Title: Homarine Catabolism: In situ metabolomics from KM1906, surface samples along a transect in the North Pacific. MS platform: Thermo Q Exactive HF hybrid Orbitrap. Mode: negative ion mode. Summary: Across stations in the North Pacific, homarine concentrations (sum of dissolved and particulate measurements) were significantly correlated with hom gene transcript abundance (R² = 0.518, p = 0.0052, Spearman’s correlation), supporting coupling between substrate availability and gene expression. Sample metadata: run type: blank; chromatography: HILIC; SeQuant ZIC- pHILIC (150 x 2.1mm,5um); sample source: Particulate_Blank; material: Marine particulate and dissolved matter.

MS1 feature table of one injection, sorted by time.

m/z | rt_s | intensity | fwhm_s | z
145.051 | 5 | 3.4e5 | 5 | -
98.955 | 5 | 2.9e5 | 3 | -
122.035 | 5 | 2.0e5 | 7 | -
76.997 | 5 | 2.0e5 | 5 | -
82.029 | 5 | 1.7e5 | 6 | -
171.066 | 5 | 1.1e5 | 7 | -
123.986 | 5 | 8.7e4 | 12 | -
115.003 | 5 | 2.3e5 | 10 | -
63.991 | 5 | 1.9e5 | 5 | -
117.928 | 5 | 1.2e5 | 66 | -
159.066 | 5 | 7.8e4 | 8 | -
62.984 | 5 | 7.5e4 | 10 | -
117.018 | 6 | 2.2e5 | 14 | -
337.906 | 7 | 1.2e5 | 7 | -
74.024 | 7 | 7.2e4 | 8 | -
146.965 | 8 | 3.1e5 | 10 | -
61.998 | 9 | 1.3e5 | 10 | -
128.034 | 10 | 8.8e4 | 34 | -
117.091 | 11 | 2.6e5 | 137 | -
114.935 | 11 | 2.2e5 | 12 | -
212.876 | 12 | 2.9e5 | 17 | -
211.278 | 12 | 2.8e5 | 16 | -
283.638 | 12 | 9.6e4 | 19 | -
212.017 | 13 | 2.5e5 | 10 | -
254.013 | 13 | 1.5e5 | 28 | -
135.035 | 13 | 1.1e5 | 12 | -
297.153 | 13 | 9.5e4 | 14 | -
122.967 | 13 | 6.5e4 | 11 | -
181.991 | 13 | 6.3e4 | 16 | -
171.102 | 13 | 5.8e4 | 6 | -
272.883 | 14 | 3.1e5 | 42 | -
209.949 | 14 | 1.2e5 | 8 | -
224.038 | 14 | 7.8e4 | 10 | -
93.018 | 14 | 6.4e4 | 12 | -
95.024 | 15 | 8.9e4 | 29 | -
91.029 | 17 | 3.6e5 | 6 | -
131.035 | 17 | 2.4e5 | 8 | -
212.134 | 17 | 1.7e5 | 6 | -
201.113 | 17 | 9.9e4 | 10 | -
61.001 | 18 | 2.3e5 | 8 | -
